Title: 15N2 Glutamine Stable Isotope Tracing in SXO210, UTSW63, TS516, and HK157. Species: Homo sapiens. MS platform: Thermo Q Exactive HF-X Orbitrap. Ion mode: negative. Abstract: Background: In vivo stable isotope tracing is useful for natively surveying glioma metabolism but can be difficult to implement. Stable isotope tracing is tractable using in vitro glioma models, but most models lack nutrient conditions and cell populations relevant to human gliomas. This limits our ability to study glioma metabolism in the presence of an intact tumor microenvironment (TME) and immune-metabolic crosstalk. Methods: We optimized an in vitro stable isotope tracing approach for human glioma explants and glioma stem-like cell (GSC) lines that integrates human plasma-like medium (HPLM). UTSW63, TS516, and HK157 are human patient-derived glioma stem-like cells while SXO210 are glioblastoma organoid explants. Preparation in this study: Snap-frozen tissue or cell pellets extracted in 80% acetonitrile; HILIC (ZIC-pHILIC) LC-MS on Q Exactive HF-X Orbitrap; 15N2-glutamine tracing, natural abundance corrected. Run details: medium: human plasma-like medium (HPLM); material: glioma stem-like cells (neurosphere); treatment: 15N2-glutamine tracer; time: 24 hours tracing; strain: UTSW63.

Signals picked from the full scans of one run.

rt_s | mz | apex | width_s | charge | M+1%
194 | 210.913 | 2.0e5 | 101 | - | -
194 | 141.048 | 6.0e4 | 95 | - | -
194 | 202.907 | 5.9e4 | 135 | - | -
194 | 185.082 | 5.5e4 | 46 | - | -
194 | 190.895 | 5.4e4 | 87 | - | -
194 | 246.890 | 3.9e4 | 88 | - | -
194 | 135.942 | 3.4e4 | 27 | - | -
194 | 76.958 | 2.9e4 | 33 | - | -
194 | 703.511 | 2.8e4 | 21 | - | -
194 | 321.220 | 2.6e4 | 19 | - | -
195 | 114.936 | 1.9e5 | 6 | - | -
195 | 152.939 | 1.1e5 | 139 | - | -
195 | 108.902 | 5.8e4 | 79 | - | -
195 | 162.960 | 4.0e4 | 74 | - | -
195 | 76.983 | 3.4e4 | 9 | - | -
195 | 266.151 | 3.0e4 | 100 | - | -
195 | 161.994 | 3.0e4 | 28 | - | -
195 | 373.045 | 2.9e4 | 31 | - | -
195 | 176.961 | 2.9e4 | 5 | - | -
195 | 188.903 | 2.8e4 | 56 | - | -
196 | 94.997 | 1.7e5 | 22 | - | -
196 | 136.943 | 4.8e4 | 42 | - | -
196 | 137.918 | 3.8e4 | 78 | - | -
197 | 160.935 | 5.1e4 | 108 | - | -
197 | 213.018 | 3.9e4 | 6 | - | -
197 | 250.906 | 3.8e4 | 39 | - | -
198 | 134.973 | 4.1e5 | 91 | 1 | 17
198 | 96.977 | 3.6e5 | 14 | - | -
198 | 92.928 | 1.4e5 | 139 | - | -
198 | 135.916 | 5.9e4 | 31 | - | -
198 | 154.966 | 4.2e4 | 28 | - | -
198 | 217.030 | 2.7e4 | 54 | - | -
199 | 292.891 | 6.9e4 | 42 | - | -
199 | 277.184 | 6.8e4 | 68 | - | -
199 | 138.944 | 5.2e4 | 47 | - | -
199 | 155.037 | 4.6e4 | 38 | - | -
201 | 174.007 | 5.7e4 | 46 | - | -
201 | 110.899 | 4.0e4 | 39 | - | -
201 | 76.982 | 3.3e4 | 73 | - | -
201 | 113.952 | 3.2e4 | 34 | - | -
201 | 178.980 | 3.0e4 | 9 | - | -
201 | 201.113 | 2.8e4 | 46 | - | -
202 | 139.978 | 6.3e4 | 104 | - | -
202 | 136.943 | 4.7e4 | 22 | - | -
202 | 115.920 | 3.7e4 | 28 | - | -
202 | 145.999 | 3.3e4 | 61 | - | -
202 | 211.913 | 2.8e4 | 27 | - | -
203 | 194.940 | 1.3e5 | 86 | - | -
203 | 310.902 | 5.7e4 | 39 | - | -
203 | 206.047 | 4.3e4 | 61 | - | -
203 | 170.910 | 3.2e4 | 82 | - | -
203 | 161.045 | 3.2e4 | 14 | - | -
203 | 230.916 | 3.2e4 | 95 | - | -
203 | 119.011 | 2.6e4 | 133 | - | -
204 | 135.921 | 9.5e4 | 122 | - | -
204 | 198.965 | 5.4e4 | 13 | - | -
204 | 193.026 | 3.7e4 | 118 | - | -
204 | 172.953 | 3.5e4 | 59 | - | -
205 | 160.010 | 6.3e4 | 72 | - | -
205 | 150.988 | 6.0e4 | 29 | - | -
207 | 154.947 | 5.4e5 | 80 | - | -
207 | 95.980 | 5.4e5 | 59 | - | -
207 | 192.957 | 2.6e5 | 210 | - | -
207 | 173.957 | 2.1e5 | 85 | 1 | 19
207 | 196.065 | 1.7e5 | 26 | - | -
207 | 200.912 | 1.5e5 | 163 | - | -
207 | 168.985 | 6.3e4 | 40 | - | -
207 | 231.974 | 5.6e4 | 15 | - | -
207 | 160.969 | 5.0e4 | 94 | - | -
207 | 233.924 | 4.4e4 | 32 | - | -
207 | 314.927 | 3.7e4 | 40 | - | -
207 | 98.952 | 3.6e4 | 75 | - | -
207 | 269.212 | 3.5e4 | 53 | - | -
207 | 262.872 | 3.1e4 | 89 | - | -
207 | 220.936 | 2.8e4 | 20 | - | -
207 | 228.931 | 2.7e4 | 25 | - | -
207 | 220.037 | 2.7e4 | 25 | - | -
208 | 168.999 | 1.2e5 | 21 | - | -
208 | 198.954 | 1.1e5 | 166 | - | -
208 | 273.076 | 6.8e4 | 173 | - | -
208 | 236.096 | 5.8e4 | 67 | - | -
208 | 168.050 | 5.3e4 | 61 | - | -
208 | 250.906 | 2.8e4 | 14 | - | -
208 | 206.155 | 2.8e4 | 29 | - | -
209 | 134.973 | 4.4e5 | 22 | - | -
209 | 94.998 | 2.0e5 | 27 | - | -
209 | 155.037 | 5.0e4 | 9 | - | -
209 | 144.992 | 4.4e4 | 58 | - | -
209 | 154.936 | 4.1e4 | 86 | - | -
209 | 212.078 | 3.6e4 | 33 | - | -
209 | 137.970 | 2.9e4 | 83 | - | -
210 | 232.924 | 2.3e5 | 59 | - | -
210 | 291.200 | 5.6e4 | 54 | - | -
210 | 116.962 | 5.1e4 | 88 | - | -
210 | 155.947 | 4.9e4 | 60 | - | -
210 | 292.917 | 3.6e4 | 47 | - | -
210 | 173.000 | 3.5e4 | 48 | - | -
210 | 172.098 | 3.0e4 | 28 | - | -
210 | 330.901 | 2.7e4 | 73 | - | -
211 | 265.148 | 2.4e5 | 72 | - | -
